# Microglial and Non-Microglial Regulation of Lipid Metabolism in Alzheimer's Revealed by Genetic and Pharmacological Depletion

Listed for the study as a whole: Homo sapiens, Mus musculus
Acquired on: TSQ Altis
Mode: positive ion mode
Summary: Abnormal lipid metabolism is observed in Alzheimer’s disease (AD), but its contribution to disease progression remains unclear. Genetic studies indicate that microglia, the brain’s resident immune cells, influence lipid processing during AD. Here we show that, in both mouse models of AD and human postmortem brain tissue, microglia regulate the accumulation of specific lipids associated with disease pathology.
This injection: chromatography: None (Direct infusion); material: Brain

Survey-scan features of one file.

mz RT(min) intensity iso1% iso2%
731.7 5.82 2.8e5 - -
665.2 5.82 2.8e5 - -
658.6 5.82 2.8e5 - -
662.7 5.82 2.7e5 - -
691.1 5.82 2.6e5 - -
883.5 5.83 3.7e5 - -
884.5 5.83 3.7e5 - -
603.2 5.83 3.2e5 - -
826.0 5.85 3.2e5 - -
881.6 5.85 2.9e5 - -
698.5 5.86 3.9e5 - -
779.8 5.86 3.5e5 - -
617.0 5.86 3.1e5 - -
780.6 5.87 6.8e5 - -
752.8 5.87 3.6e5 - -
685.6 5.87 2.8e5 - -
610.3 5.87 2.7e5 - -
606.3 5.89 1.0e6 - -
730.6 5.89 4.7e5 - -
927.6 5.89 3.2e5 - -
688.3 5.89 3.1e5 - -
640.9 5.89 2.9e5 - -
866.9 5.89 2.7e5 - -
852.8 5.89 2.6e5 - -
925.6 5.89 2.6e5 - -
944.7 5.90 7.2e5 - -
678.5 5.90 2.7e5 - -
863.7 5.90 2.6e5 - -
920.7 5.93 4.7e5 - -
921.5 5.93 4.5e5 35 -
687.3 5.93 3.7e5 - -
932.7 5.94 4.8e5 54 -
726.7 5.94 4.1e5 - -
802.4 5.95 4.2e5 - -
987.5 5.95 3.4e5 60 -
746.9 5.95 3.2e5 - -
629.4 5.95 2.8e5 - -
858.1 5.97 3.2e5 - -
635.3 5.98 5.5e5 - -
684.4 5.98 3.1e5 - -
674.6 5.99 4.3e5 - -
942.8 5.99 2.9e5 - -
672.8 5.99 2.8e5 - -
991.5 5.99 2.7e5 - -
890.5 5.99 2.6e5 - -
943.8 6.01 4.0e5 - -
847.5 6.02 3.3e5 - -
626.5 6.02 3.0e5 - -
827.7 6.02 2.9e5 - -
914.7 6.02 2.7e5 - -
891.3 6.02 2.6e5 - -
632.8 6.03 3.8e5 - -
994.2 6.03 3.0e5 - -
746.3 6.05 6.5e5 - -
747.5 6.05 5.0e5 - -
822.4 6.05 4.0e5 - -
838.1 6.05 3.5e5 - -
639.0 6.05 3.1e5 - -
881.2 6.05 3.0e5 - -
784.8 6.06 4.0e5 - -
640.3 6.07 3.3e5 - -
672.2 6.07 3.2e5 - -
661.4 6.09 3.6e5 - -
609.3 6.09 3.3e5 - -
709.7 6.09 2.6e5 - -
780.2 6.10 4.2e5 - -
772.6 6.10 3.4e5 - -
660.8 6.10 3.3e5 - -
733.2 6.10 3.3e5 - -
657.4 6.10 2.9e5 - -
731.4 6.10 2.8e5 - -
639.5 6.11 4.0e5 - -
624.9 6.11 3.3e5 - -
711.4 6.13 5.7e5 - -
638.4 6.13 4.5e5 - -
640.9 6.13 3.0e5 - -
686.2 6.13 2.8e5 - -
753.4 6.14 5.1e5 - -
777.2 6.14 3.3e5 - -
658.7 6.14 3.1e5 - -
851.3 6.14 2.9e5 - -
936.5 6.15 3.9e5 - -
626.2 6.18 3.3e5 - -
633.3 6.19 6.3e5 - -
705.9 6.19 3.0e5 - -
645.4 6.19 3.0e5 - -
606.9 6.19 2.8e5 - -
951.3 6.19 2.6e5 - -
687.0 6.22 3.7e5 - -
639.4 6.22 3.7e5 - -
684.8 6.22 2.6e5 - -
677.3 6.23 2.8e5 - -
665.0 6.25 3.7e5 60 -
631.7 6.26 4.1e5 - -
655.2 6.26 3.9e5 - -
612.3 6.26 3.0e5 - -
627.3 6.27 4.0e5 - -
954.5 6.27 3.4e5 - -
967.6 6.27 3.1e5 - -
659.4 6.29 3.7e5 53 -
628.4 6.29 2.8e5 - -
703.2 6.29 2.7e5 - -
630.3 6.30 2.6e5 - -
624.4 6.30 2.6e5 - -
604.0 6.31 4.5e5 - -
605.5 6.33 4.7e5 - -
821.6 6.33 3.8e5 - -
754.1 6.34 4.6e5 - -
643.4 6.34 3.1e5 - -
903.6 6.34 2.6e5 - -
600.9 6.34 2.6e5 - -
972.7 6.34 2.6e5 - -
746.6 6.35 4.8e5 - -
698.7 6.35 2.8e5 - -
676.4 6.35 2.6e5 - -
718.8 6.37 3.2e5 - -
618.4 6.37 2.9e5 - -
653.4 6.38 5.8e5 64 -
773.5 6.38 4.1e5 - -
716.8 6.38 3.1e5 - -
630.3 6.39 3.1e5 - -
916.1 6.39 2.8e5 - -
650.5 6.41 3.5e5 - -
751.5 6.42 3.4e5 - -
808.0 6.42 3.1e5 - -
831.1 6.42 3.0e5 - -
638.4 6.42 3.0e5 - -
691.0 6.43 3.8e5 - -
745.9 6.43 3.0e5 - -
603.1 6.45 3.1e5 - -
809.5 6.46 4.0e5 - -
881.5 6.46 3.3e5 - -
639.6 6.46 3.0e5 - -
686.6 6.47 3.8e5 - -
726.5 6.47 3.3e5 - -
780.1 6.49 4.6e5 - -
635.9 6.49 3.4e5 - -
698.3 6.49 3.2e5 - -
643.1 6.49 2.9e5 - -
709.9 6.49 2.7e5 - -
957.7 6.49 2.6e5 - -
858.5 6.50 3.1e5 - -
749.8 6.50 3.1e5 - -
868.7 6.50 2.6e5 - -
937.8 6.50 2.6e5 - -
708.4 6.51 3.5e5 - -
888.5 6.51 2.9e5 70 -
923.5 6.51 2.6e5 - -
752.2 6.53 3.9e5 - -
644.8 6.53 3.8e5 - -
971.4 6.53 3.1e5 - -
617.8 6.53 3.0e5 - -
733.0 6.54 2.7e5 - -
944.1 6.54 2.7e5 - -
912.6 6.57 3.0e5 - -
604.2 6.57 2.8e5 - -
904.2 6.57 2.6e5 - -
709.3 6.58 3.2e5 - -
725.3 6.59 3.9e5 - -
802.0 6.59 2.9e5 - -
921.1 6.59 2.7e5 85 -
950.3 6.59 2.6e5 - -
779.9 6.61 3.2e5 - -
870.5 6.62 4.8e5 77 -
951.2 6.62 4.3e5 51 -
915.5 6.62 3.2e5 - -
786.7 6.63 8.6e5 - -
928.6 6.65 5.2e5 - -
612.9 6.65 4.5e5 - -
614.4 6.65 4.2e5 - -
827.1 6.65 2.7e5 - -
670.6 6.67 3.1e5 - -
622.8 6.67 2.8e5 - -
954.0 6.67 2.6e5 78 -
894.4 6.70 3.7e5 54 -
748.0 6.70 3.5e5 - -
662.3 6.71 4.0e5 - -
689.0 6.71 2.7e5 - -
785.5 6.75 6.9e5 - -
731.4 6.77 3.3e5 - -
894.2 6.77 2.9e5 - -
822.2 6.78 2.7e5 - -
621.0 6.78 2.6e5 - -
705.5 6.79 3.0e5 - -
962.9 6.81 2.9e5 - -
996.8 6.81 2.8e5 95 -
832.0 6.82 3.4e5 - -
826.6 6.82 3.3e5 - -
635.0 6.82 2.9e5 - -
886.5 6.82 2.6e5 - -
749.1 6.83 3.5e5 - -
749.8 6.83 2.9e5 - -
730.1 6.87 3.7e5 - -
922.4 6.87 2.9e5 - -
706.8 6.87 2.6e5 - -
876.3 6.89 2.9e5 83 -
844.7 6.89 2.9e5 - -
707.2 6.89 2.9e5 - -
608.8 6.93 3.2e5 - -
621.9 6.94 2.9e5 - -
